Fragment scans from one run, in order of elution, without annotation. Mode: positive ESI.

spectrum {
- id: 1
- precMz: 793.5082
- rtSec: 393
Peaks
#1 133.0835;86
#2 134.9666;59
#3 135.0048;74
#4 143.0527;72
#5 146.9847;72
#6 164.9397;55
#7 251.1847;61
#8 283.0958;57
#9 284.1951;51
#10 339.2930;51
#11 366.9638;51
#12 369.9144;59
#13 399.2340;141
#14 401.3157;61
#15 421.2451;51
#16 447.3725;53
#17 563.1588;61
#18 644.5016;57
#19 734.2462;55
#20 741.0129;57
#21 747.4911;116
#22 748.4770;82
#23 790.5250;74
#24 790.5891;70
#25 791.5476;76
#26 791.6122;95
#27 791.9167;68
#28 793.4991;1000
}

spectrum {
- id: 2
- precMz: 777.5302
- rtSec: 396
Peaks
#1 151.0758;69
#2 157.1262;56
#3 172.0764;86
#4 184.0748;83
#5 214.1476;100
#6 220.9574;47
#7 275.0918;49
#8 279.8763;47
#9 294.3187;64
#10 304.0001;78
#11 339.2938;61
#12 368.2402;59
#13 375.9747;61
#14 440.2286;59
#15 486.8827;47
#16 505.3220;59
#17 536.0638;78
#18 563.4043;81
#19 584.1855;59
#20 683.0503;66
#21 708.2535;66
#22 714.1001;49
#23 736.5004;56
#24 773.5719;56
#25 774.5678;169
#26 775.0927;49
#27 775.5870;74
#28 777.5330;1000
}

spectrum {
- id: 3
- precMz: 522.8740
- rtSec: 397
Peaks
#1 81.0309;399
#2 89.0607;258
#3 99.0389;151
#4 106.0507;399
#5 117.0909;1000
#6 157.1043;293
#7 173.1185;151
#8 175.1346;182
#9 176.1420;227
#10 186.1228;525
#11 190.0527;197
#12 215.1458;268
#13 273.1830;344
#14 302.2041;263
#15 302.6900;227
#16 313.1928;359
#17 341.3056;217
#18 349.2638;232
#19 355.2885;182
#20 383.3783;151
#21 389.2546;258
#22 405.2122;157
#23 509.4034;460
#24 510.7248;172
#25 514.3596;242
#26 521.0106;157
#27 521.2877;162
}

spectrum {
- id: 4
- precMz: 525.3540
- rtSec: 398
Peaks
#1 81.0329;33
#2 89.0616;12
#3 106.0531;18
#4 117.0914;134
#5 155.0169;32
#6 173.0076;13
#7 175.1304;22
#8 177.1117;14
#9 186.1217;60
#10 215.1449;59
#11 233.1510;13
#12 233.1779;25
#13 273.1630;19
#14 302.2177;14
#15 327.2042;52
#16 339.2881;31
#17 341.3086;29
#18 342.3072;12
#19 389.2494;21
#20 421.2711;20
#21 428.2856;12
#22 440.9238;13
#23 442.9782;12
#24 506.4156;15
#25 509.4083;72
#26 522.3549;18
#27 523.3242;14
#28 525.3517;1000
}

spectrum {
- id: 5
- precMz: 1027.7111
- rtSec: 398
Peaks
#1 103.0523;20
#2 117.0911;27
#3 145.0581;19
#4 168.0376;18
#5 184.0710;18
#6 207.1776;16
#7 233.1754;19
#8 251.0427;20
#9 316.1493;15
#10 320.9305;15
#11 420.7130;32
#12 467.9172;19
#13 483.6769;22
#14 488.7581;16
#15 679.3359;14
#16 683.2825;20
#17 823.4282;16
#18 848.8455;20
#19 856.4976;18
#20 927.0138;14
#21 965.1218;18
#22 990.7543;16
#23 1006.7613;15
#24 1023.7637;55
#25 1024.5809;29
#26 1024.7661;51
#27 1025.7738;22
#28 1027.7177;1000
}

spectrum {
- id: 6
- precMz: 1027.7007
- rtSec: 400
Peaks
#1 135.0051;30
#2 148.1484;29
#3 175.1371;28
#4 177.1016;35
#5 191.1433;41
#6 233.1758;32
#7 245.1334;24
#8 255.0508;24
#9 263.2372;35
#10 366.1381;38
#11 371.1685;44
#12 431.7304;30
#13 435.2771;24
#14 470.8565;31
#15 675.2287;28
#16 699.0696;21
#17 717.0942;21
#18 737.5090;23
#19 743.3482;28
#20 841.0181;24
#21 880.1032;27
#22 936.4891;29
#23 980.8285;34
#24 982.0321;24
#25 1019.1031;23
#26 1024.7721;41
#27 1025.4261;37
#28 1027.7100;1000
}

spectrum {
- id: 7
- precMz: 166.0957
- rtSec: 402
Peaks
#1 84.0465;70
#2 84.9590;128
#3 85.0387;51
#4 108.0533;46
#5 114.8773;91
#6 124.0171;39
#7 124.0532;53
#8 124.0867;696
#9 125.0707;49
#10 125.0894;51
#11 125.9928;65
#12 138.0983;46
#13 138.9939;44
#14 143.9986;114
#15 149.0867;169
#16 166.0976;1000
}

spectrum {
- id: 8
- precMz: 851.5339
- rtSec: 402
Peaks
#1 87.0435;39
#2 149.0942;43
#3 177.9680;39
#4 185.0115;59
#5 199.1050;59
#6 209.0708;50
#7 293.9634;45
#8 319.2074;65
#9 339.1425;41
#10 453.2071;45
#11 486.8929;43
#12 527.2605;45
#13 535.3164;50
#14 550.8802;50
#15 564.2101;41
#16 725.5864;61
#17 733.5769;39
#18 747.4864;87
#19 781.1849;43
#20 805.5427;104
#21 811.0049;48
#22 830.4622;39
#23 847.5754;85
#24 848.5881;67
#25 848.6266;59
#26 849.4017;39
#27 849.5789;58
#28 851.5414;1000
}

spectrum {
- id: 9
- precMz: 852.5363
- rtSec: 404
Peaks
#1 87.0439;64
#2 138.0653;44
#3 198.0888;41
#4 273.0289;41
#5 297.1678;36
#6 337.1075;44
#7 349.2947;49
#8 440.8446;54
#9 468.2123;54
#10 473.2657;49
#11 537.0011;36
#12 567.3563;41
#13 576.5456;51
#14 666.2529;41
#15 747.4775;51
#16 764.7621;36
#17 780.4988;36
#18 802.0402;51
#19 805.4710;100
#20 805.5320;275
#21 805.7698;36
#22 806.5349;93
#23 807.5428;58
#24 809.3550;41
#25 848.5856;117
#26 850.4152;75
#27 850.8797;63
#28 852.5442;1000
}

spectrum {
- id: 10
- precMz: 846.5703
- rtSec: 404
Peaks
#1 87.0450;1000
#2 117.0884;85
#3 168.0831;134
#4 192.0495;69
#5 203.1331;69
#6 222.1115;79
#7 262.2505;108
#8 299.1518;102
#9 319.2148;69
#10 324.9942;66
#11 332.1317;72
#12 368.9801;89
#13 371.3360;75
#14 399.2556;66
#15 399.8794;82
#16 425.3602;72
#17 470.2383;138
#18 503.3028;69
#19 548.8735;66
#20 565.2612;66
#21 591.3889;66
#22 638.5546;89
#23 672.1380;105
#24 751.8341;92
#25 772.9265;75
#26 805.5163;125
#27 827.0936;95
#28 843.5111;72
}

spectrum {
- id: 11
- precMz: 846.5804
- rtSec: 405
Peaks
#1 87.0413;466
#2 101.1015;151
#3 161.0760;190
#4 179.0673;116
#5 198.0936;95
#6 203.1257;103
#7 219.1270;103
#8 229.2038;103
#9 231.1585;147
#10 261.1754;103
#11 277.0162;138
#12 450.2421;125
#13 542.8019;99
#14 571.2635;103
#15 637.4108;108
#16 689.7695;108
#17 759.4871;103
#18 774.9775;99
#19 780.5404;138
#20 781.2449;108
#21 805.3181;103
#22 805.4356;99
#23 805.5289;134
#24 806.5173;103
#25 807.9995;108
#26 811.5159;129
#27 837.9687;125
#28 846.5805;1000
}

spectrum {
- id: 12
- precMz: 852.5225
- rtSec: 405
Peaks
#1 87.0393;79
#2 92.9446;104
#3 149.1172;73
#4 195.1745;79
#5 225.0055;85
#6 235.9128;88
#7 239.1254;63
#8 251.9424;66
#9 262.1697;76
#10 316.1466;88
#11 371.0069;66
#12 381.9902;69
#13 479.3928;63
#14 618.8965;63
#15 637.3853;82
#16 682.5729;82
#17 683.0240;82
#18 702.4875;79
#19 788.2098;107
#20 793.4845;63
#21 805.5372;328
#22 806.5380;95
#23 813.0819;98
#24 823.1083;104
#25 848.5822;82
#26 850.5744;76
#27 850.7256;79
#28 852.5324;1000
}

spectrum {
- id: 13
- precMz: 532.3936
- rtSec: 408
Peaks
#1 77.0597;333
#2 97.0640;163
#3 101.0962;186
#4 117.0911;675
#5 118.0929;163
#6 137.1303;186
#7 141.0853;155
#8 146.1132;504
#9 150.0590;132
#10 175.1317;295
#11 194.1197;256
#12 195.1484;209
#13 204.1555;217
#14 217.1066;140
#15 233.0689;178
#16 272.0273;132
#17 290.1588;186
#18 291.1890;202
#19 309.2389;209
#20 324.9719;186
#21 337.0981;155
#22 363.0945;186
#23 469.0102;140
#24 473.2093;147
#25 475.3465;186
#26 475.6709;132
#27 500.0630;310
#28 532.3998;1000
}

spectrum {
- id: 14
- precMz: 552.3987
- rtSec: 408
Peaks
#1 81.0322;297
#2 99.0804;307
#3 107.9655;248
#4 117.0905;1000
#5 133.0830;307
#6 175.1330;970
#7 183.2061;198
#8 185.0801;208
#9 185.1220;297
#10 186.1242;366
#11 193.0248;228
#12 215.1409;544
#13 223.0593;366
#14 244.1597;287
#15 271.1568;327
#16 273.6937;228
#17 277.0032;267
#18 290.1558;267
#19 313.2608;228
#20 325.8464;257
#21 330.7552;277
#22 351.2031;208
#23 361.2275;267
#24 369.2816;267
#25 487.5044;376
#26 528.2198;198
#27 545.3636;257
}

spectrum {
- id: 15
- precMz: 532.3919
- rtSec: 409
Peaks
#1 99.0815;149
#2 115.0774;240
#3 117.0912;1000
#4 133.0851;227
#5 146.1129;188
#6 151.1148;175
#7 153.0942;149
#8 161.0808;253
#9 175.1315;883
#10 176.1307;357
#11 177.0859;182
#12 179.1186;221
#13 223.0067;136
#14 233.1529;149
#15 233.1778;312
#16 239.1503;117
#17 287.0579;175
#18 326.9228;130
#19 334.0162;227
#20 337.1888;182
#21 363.1707;130
#22 369.2207;123
#23 385.7837;195
#24 401.2299;162
#25 426.2940;162
#26 447.2562;162
#27 450.8996;188
#28 530.3588;253
}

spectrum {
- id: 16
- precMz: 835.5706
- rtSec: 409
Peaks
#1 133.0869;36
#2 146.0776;27
#3 165.9900;24
#4 213.0310;26
#5 222.0493;23
#6 225.1796;20
#7 226.9543;33
#8 291.1020;32
#9 354.9014;21
#10 358.1415;28
#11 459.8904;33
#12 497.2719;32
#13 503.2805;21
#14 537.4633;24
#15 545.3873;31
#16 570.8615;32
#17 573.4873;21
#18 574.5119;28
#19 594.3112;26
#20 663.4363;49
#21 663.8329;28
#22 696.1070;24
#23 718.3193;20
#24 791.0742;23
#25 794.5383;90
#26 832.6268;27
#27 833.5436;24
#28 835.5775;1000
}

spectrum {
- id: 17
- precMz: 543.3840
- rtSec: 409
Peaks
#1 81.0301;569
#2 99.0831;49
#3 117.0908;1000
#4 135.1002;89
#5 175.1311;184
#6 186.1272;207
#7 203.8855;72
#8 204.1622;53
#9 210.0699;61
#10 215.1445;197
#11 216.1502;66
#12 233.1738;161
#13 235.1778;46
#14 243.1255;49
#15 289.2220;53
#16 291.1344;55
#17 291.2147;157
#18 331.2104;78
#19 337.1111;63
#20 451.2167;51
#21 455.2252;49
#22 466.3375;49
#23 468.2685;46
#24 485.1335;59
#25 497.2721;44
#26 538.3694;47
#27 541.4984;207
#28 543.3907;78
}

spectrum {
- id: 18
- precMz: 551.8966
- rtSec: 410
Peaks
#1 89.0602;127
#2 117.0931;1000
#3 133.0896;193
#4 174.0827;136
#5 175.1332;211
#6 186.1245;601
#7 206.1355;164
#8 215.1448;625
#9 231.2544;127
#10 244.1674;362
#11 251.1913;174
#12 255.1513;169
#13 273.1817;122
#14 291.2201;258
#15 302.1984;131
#16 321.2395;122
#17 389.2625;122
#18 407.3149;183
#19 526.3010;150
#20 543.3437;282
#21 543.8800;371
}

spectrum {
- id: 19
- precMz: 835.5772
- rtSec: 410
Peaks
#1 89.0614;31
#2 133.0894;37
#3 191.1575;32
#4 245.1299;46
#5 285.1074;35
#6 304.1847;37
#7 340.2145;37
#8 366.9628;42
#9 456.8427;32
#10 457.4561;43
#11 463.0231;40
#12 498.9966;45
#13 505.3312;32
#14 524.0597;40
#15 524.8415;43
#16 611.7930;32
#17 627.9186;34
#18 648.6445;35
#19 687.0579;49
#20 729.4119;31
#21 747.4425;42
#22 793.5321;43
#23 794.5438;52
#24 831.5908;32
#25 831.6467;54
#26 832.6225;52
#27 832.8998;35
#28 835.5784;1000
}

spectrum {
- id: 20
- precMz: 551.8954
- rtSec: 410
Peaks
#1 77.0609;117
#2 81.0312;359
#3 99.0767;119
#4 101.0958;84
#5 117.0669;80
#6 117.0900;1000
#7 118.0940;294
#8 133.0868;97
#9 158.1327;71
#10 159.1362;95
#11 175.1335;589
#12 176.1350;216
#13 177.1491;104
#14 186.1231;288
#15 215.1460;439
#16 233.1783;195
#17 244.1651;325
#18 273.1847;193
#19 281.1774;84
#20 313.2080;132
#21 313.2724;82
#22 331.2338;76
#23 389.7529;91
#24 526.0532;95
#25 540.9048;97
#26 543.3866;106
#27 543.8886;102
#28 545.4067;87
}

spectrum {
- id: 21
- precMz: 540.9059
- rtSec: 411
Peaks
#1 81.0297;342
#2 100.0843;92
#3 101.0938;132
#4 115.0745;105
#5 117.0903;1000
#6 135.1037;95
#7 146.1138;95
#8 157.0997;151
#9 175.1346;556
#10 186.1203;224
#11 213.1760;155
#12 215.1452;112
#13 231.1578;95
#14 233.1743;349
#15 244.1692;257
#16 251.1875;99
#17 261.1315;105
#18 291.2177;102
#19 331.2167;247
#20 336.9478;102
#21 349.2562;105
#22 389.2606;92
#23 407.3026;276
#24 419.2740;125
#25 429.2816;141
#26 465.3567;118
#27 487.3189;128
#28 539.3586;155
}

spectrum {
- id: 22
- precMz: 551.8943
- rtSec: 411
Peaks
#1 77.0573;62
#2 81.0374;65
#3 115.0784;73
#4 117.0914;1000
#5 118.1000;87
#6 133.0849;80
#7 135.1019;135
#8 157.1039;91
#9 158.1180;63
#10 175.1322;401
#11 186.1245;220
#12 215.1450;399
#13 233.1764;343
#14 244.1604;133
#15 251.1798;65
#16 255.1217;72
#17 273.1884;300
#18 291.2283;100
#19 329.2008;70
#20 389.2446;90
#21 429.3011;93
#22 481.7934;73
#23 532.4149;60
#24 543.3375;77
#25 543.3771;258
#26 543.8787;191
#27 550.3254;100
}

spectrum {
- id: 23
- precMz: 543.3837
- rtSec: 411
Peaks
#1 76.0798;87
#2 81.0301;273
#3 81.0736;119
#4 87.0423;158
#5 95.0860;100
#6 99.0364;145
#7 99.0775;113
#8 100.0761;109
#9 117.0906;1000
#10 118.0942;193
#11 146.0987;129
#12 157.1084;145
#13 175.1333;588
#14 186.1226;727
#15 200.9145;87
#16 213.1137;87
#17 215.1466;135
#18 233.1729;248
#19 252.1645;90
#20 273.1910;199
#21 313.1981;96
#22 337.1228;141
#23 349.2581;151
#24 371.2408;103
#25 425.3340;96
#26 465.2663;96
#27 505.3268;96
#28 541.4999;206
}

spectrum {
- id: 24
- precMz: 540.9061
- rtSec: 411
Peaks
#1 101.0965;66
#2 117.0911;1000
#3 133.0825;58
#4 135.0400;54
#5 174.1260;73
#6 175.1316;368
#7 181.0849;58
#8 186.0801;69
#9 186.1228;197
#10 195.1030;58
#11 206.1393;54
#12 213.1719;60
#13 215.1464;103
#14 233.1775;150
#15 262.1976;58
#16 272.0775;62
#17 273.1805;79
#18 283.9944;51
#19 291.2167;51
#20 303.1559;54
#21 309.1006;56
#22 313.2035;131
#23 317.2321;62
#24 349.2497;51
#25 486.3751;54
#26 497.2854;165
#27 515.3029;62
#28 539.1595;56
}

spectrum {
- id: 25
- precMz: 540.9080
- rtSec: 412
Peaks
#1 81.0333;81
#2 81.0666;97
#3 99.0593;84
#4 117.0897;567
#5 126.0220;97
#6 131.0697;97
#7 133.0954;138
#8 146.0985;91
#9 157.1014;221
#10 175.1342;1000
#11 185.1242;87
#12 186.1262;245
#13 213.1179;87
#14 215.1302;81
#15 233.1778;171
#16 239.1069;87
#17 244.1569;154
#18 279.1544;131
#19 302.2100;111
#20 331.1725;87
#21 389.2561;141
#22 406.0042;91
#23 451.1489;91
#24 483.3432;94
#25 497.2892;195
#26 510.2272;81
#27 519.2355;91
#28 523.4061;87
}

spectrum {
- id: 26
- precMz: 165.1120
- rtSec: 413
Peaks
#1 84.0476;102
#2 84.9619;165
#3 107.0652;110
#4 124.0866;1000
#5 125.0750;129
#6 147.0714;110
#7 148.0853;161
#8 165.1121;318
}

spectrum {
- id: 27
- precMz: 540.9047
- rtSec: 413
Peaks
#1 81.0297;375
#2 99.0411;86
#3 101.0960;93
#4 117.0915;1000
#5 135.1073;90
#6 157.0867;100
#7 175.1330;621
#8 186.1235;422
#9 187.0889;96
#10 199.0764;93
#11 204.1570;96
#12 215.1462;120
#13 233.1740;126
#14 234.1810;103
#15 239.9846;116
#16 244.1660;130
#17 250.1246;100
#18 273.1886;86
#19 291.2125;133
#20 323.2167;83
#21 407.3066;90
#22 429.2813;86
#23 458.9040;143
#24 483.2838;90
#25 487.3407;96
#26 497.2751;532
#27 505.3359;90
#28 539.3266;93
}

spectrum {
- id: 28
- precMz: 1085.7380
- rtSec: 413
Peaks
#1 99.0776;436
#2 117.0895;545
#3 163.1489;382
#4 190.0119;345
#5 285.0274;291
#6 366.0944;455
#7 417.2407;309
#8 439.2263;327
#9 552.3663;600
#10 714.9762;309
#11 794.1694;327
#12 831.9390;473
#13 861.2781;455
#14 895.7595;509
#15 914.9614;345
#16 964.2521;309
#17 971.0549;418
#18 1014.1049;364
#19 1023.0950;436
#20 1048.0228;418
#21 1051.0193;345
#22 1065.4141;327
#23 1066.5538;309
#24 1081.8083;400
#25 1082.8192;1000
#26 1083.5695;400
#27 1083.7994;872
#28 1084.1519;309
}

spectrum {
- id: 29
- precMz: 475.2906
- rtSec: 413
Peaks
#1 132.9864;75
#2 137.1311;90
#3 151.1516;72
#4 165.0662;69
#5 175.0123;58
#6 197.0851;55
#7 222.1226;87
#8 250.2837;55
#9 251.0096;64
#10 251.0483;1000
#11 252.0529;202
#12 307.1080;751
#13 308.1121;182
#14 341.2055;75
#15 363.1743;269
#16 365.1793;55
#17 365.2111;98
#18 368.0776;55
#19 392.8718;69
#20 408.2449;58
#21 419.2379;575
#22 420.2176;72
#23 420.2463;72
#24 427.9107;95
#25 431.2303;55
#26 472.3352;58
#27 473.3568;90
#28 475.2960;563
}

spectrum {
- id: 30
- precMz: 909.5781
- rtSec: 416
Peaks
#1 87.0435;53
#2 156.0137;26
#3 175.1296;26
#4 204.0820;25
#5 226.9496;26
#6 239.1326;30
#7 268.0551;30
#8 317.0535;41
#9 404.2549;21
#10 407.8324;24
#11 474.3655;24
#12 521.8267;21
#13 581.3490;24
#14 721.9156;21
#15 749.4809;22
#16 817.5911;26
#17 836.5693;28
#18 851.5141;24
#19 862.0660;27
#20 863.5482;114
#21 864.5095;27
#22 864.5768;81
#23 866.7895;21
#24 905.6155;136
#25 906.6348;63
#26 907.5290;28
#27 907.6113;21
#28 909.5765;1000
}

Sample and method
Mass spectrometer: impact
Sample: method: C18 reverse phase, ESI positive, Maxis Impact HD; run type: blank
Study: Malawi Legume Study
